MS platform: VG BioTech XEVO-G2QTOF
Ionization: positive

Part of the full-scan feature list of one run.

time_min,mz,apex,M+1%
12.01,485.361,3.5e2,44
12.02,254.155,4.4e2,-
12.02,485.350,2.4e2,-
12.02,573.429,2.2e2,-
12.02,565.150,2.1e2,-
12.02,102.074,1.5e2,-
12.02,187.122,1.3e2,-
12.03,573.407,3.3e2,-
12.03,187.129,2.2e2,-
12.03,640.531,1.9e2,-
12.03,275.121,1.9e2,-
12.03,409.184,1.3e2,-
12.03,364.158,1.3e2,-
12.04,130.159,4.2e2,-
12.04,114.091,1.3e2,-
12.05,254.150,3.5e2,-
12.05,705.488,3.4e2,-
12.05,365.162,2.5e2,-
12.05,565.142,1.9e2,-
12.05,409.158,1.8e2,-
12.05,236.972,1.3e2,-
12.05,897.602,1.2e2,-
12.06,240.158,4.9e2,-
12.06,354.411,2.7e2,-
12.06,529.383,2.6e2,-
12.06,428.390,2.4e2,-
12.06,129.064,1.9e2,-
12.07,441.336,3.2e2,-
12.08,353.209,3.0e2,-
12.08,573.420,2.2e2,-
12.08,185.116,1.7e2,-
12.08,142.095,1.2e2,-
12.08,241.166,1.2e2,-
12.09,100.075,1.4e2,-
12.09,428.372,1.2e2,-
12.12,158.117,3.1e2,-
12.12,191.962,1.5e2,-
12.12,661.476,1.4e2,-
12.13,124.087,4.2e2,-
12.13,207.158,2.0e2,-
12.14,171.154,2.9e2,-
12.14,236.145,2.9e2,-
12.14,383.185,1.5e2,-
12.14,247.115,1.4e2,-
12.14,347.190,1.3e2,-
12.15,525.225,2.3e2,-
12.15,143.124,1.7e2,-
12.15,381.167,1.7e2,-
12.15,441.266,1.3e2,-
12.16,130.153,1.3e2,-
12.16,191.957,1.2e2,-
12.17,363.153,2.4e2,-
12.17,139.915,1.8e2,-
12.17,425.154,1.6e2,-
12.17,367.186,4.2e2,-
12.18,236.964,4.6e2,-
12.18,129.068,1.4e2,-
12.19,363.161,3.2e2,-
12.19,187.131,1.6e2,-
12.20,369.202,1.7e2,-
12.21,100.077,2.2e2,-
12.22,111.019,2.8e2,-
12.22,429.005,2.2e2,-
12.22,235.186,2.0e2,-
12.22,200.163,1.9e2,-
12.22,279.095,1.6e2,-
12.22,565.155,1.5e2,-
12.22,431.007,1.3e2,-
12.22,425.140,1.3e2,-
12.22,422.294,1.2e2,-
12.23,349.171,3.0e2,-
12.23,233.079,2.9e2,-
12.23,170.098,2.1e2,-
12.23,231.102,1.9e2,-
12.23,182.188,1.9e2,-
12.23,337.217,1.8e2,-
12.26,158.119,2.5e2,-
12.26,136.022,2.5e2,-
12.26,112.084,1.6e2,-
12.27,198.149,1.7e2,-
12.27,184.985,1.6e2,-
12.27,383.182,1.6e2,-
12.27,273.168,1.5e2,-
12.28,367.191,3.1e2,-
12.28,277.102,1.6e2,-
12.28,86.078,1.3e2,-
12.29,422.298,1.4e2,-
12.30,240.163,3.5e2,-
12.30,275.123,1.8e2,-
12.31,171.155,2.2e2,-
12.31,365.178,2.2e2,-
12.31,187.125,1.9e2,-
12.31,525.235,1.3e2,-
12.31,191.964,1.2e2,-
12.32,226.184,3.6e2,-
12.32,170.097,1.8e2,-
12.32,104.111,1.8e2,-
12.33,289.134,4.7e2,-
12.33,202.179,2.9e2,-
12.33,112.084,2.5e2,-
12.34,236.141,3.0e2,-
12.34,251.184,1.9e2,-
12.34,139.915,1.6e2,-
12.34,391.287,1.5e2,-
12.35,351.185,4.6e2,-
12.35,254.157,2.7e2,-
12.35,233.075,2.6e2,-
12.35,363.144,1.9e2,-
12.36,171.150,3.6e2,-
12.36,189.956,1.2e2,-
12.37,198.150,1.6e2,-
12.40,381.162,2.3e2,-
12.40,565.157,1.9e2,-
12.40,431.016,1.5e2,-
12.41,537.169,2.3e2,-
12.41,429.248,2.2e2,-
12.41,275.128,1.9e2,-
12.41,431.007,1.6e2,-
12.41,399.196,1.5e2,-
12.42,233.078,2.2e2,-
12.42,187.123,1.5e2,-
12.43,559.074,2.8e2,-
12.43,235.181,2.5e2,-
12.43,136.024,1.6e2,-
12.44,365.170,3.9e2,-
12.44,367.183,3.2e2,-
12.44,102.091,1.5e2,-
12.45,415.186,2.4e2,-
12.45,236.146,2.3e2,-
12.45,88.075,1.4e2,-
12.45,182.191,2.0e2,-
12.45,184.987,1.6e2,-
12.46,354.418,1.6e2,-
12.46,102.075,1.3e2,-
12.46,149.024,1.2e2,-
12.47,558.103,3.8e2,-
12.47,569.365,3.4e2,-
12.47,254.159,2.8e2,-
12.47,354.407,2.8e2,-
12.47,275.123,1.7e2,-
12.48,349.177,4.8e2,-
12.48,367.191,3.0e2,-
12.48,207.160,2.2e2,-
12.48,538.169,1.6e2,-
12.48,132.138,1.4e2,-
12.48,363.162,1.4e2,-
12.49,226.178,3.9e2,-
12.49,525.224,1.9e2,-
12.49,338.340,1.7e2,-
12.50,536.175,2.2e2,-
12.50,559.103,2.2e2,-
12.50,231.102,2.1e2,-
12.50,100.073,1.5e2,-
12.50,391.043,1.5e2,-
12.50,198.151,1.4e2,-
12.50,399.202,1.4e2,-
12.50,142.095,1.4e2,-
12.50,379.156,1.6e2,-
12.50,381.176,1.2e2,-
12.51,100.075,2.3e2,-
12.54,149.021,1.2e2,-
12.55,429.006,3.2e2,-
12.55,365.179,2.3e2,-
12.55,231.095,1.7e2,-
12.56,170.089,2.2e2,-
12.56,125.084,1.3e2,-
12.56,347.183,2.1e2,-
12.56,353.205,1.8e2,-
12.56,246.120,1.5e2,-
12.56,158.112,1.5e2,-
12.56,242.284,1.5e2,-
12.57,413.172,1.9e2,-
12.57,129.066,1.3e2,-
12.58,349.166,2.1e2,-
12.58,425.161,1.7e2,-
12.58,103.956,1.6e2,-
12.58,198.147,1.6e2,-
12.58,525.249,1.3e2,-
12.59,337.217,1.7e2,-
12.59,189.963,1.2e2,-
12.60,234.963,5.6e2,-
12.60,289.145,5.0e2,-
12.60,130.159,4.4e2,-
12.60,200.162,2.6e2,-
12.60,431.015,2.0e2,-
12.60,369.202,1.8e2,-
12.60,207.159,1.3e2,-
12.60,184.991,1.3e2,-
12.60,465.335,1.8e2,-
12.60,105.951,1.3e2,-
12.62,182.193,1.9e2,-
12.63,112.087,4.9e2,-
12.63,351.191,4.0e2,-
12.63,275.123,1.6e2,-
12.63,427.151,1.5e2,-
12.63,336.200,1.5e2,-
12.63,429.239,1.3e2,-
12.64,184.133,1.3e2,-
12.68,111.019,3.1e2,-
12.68,399.193,2.5e2,-
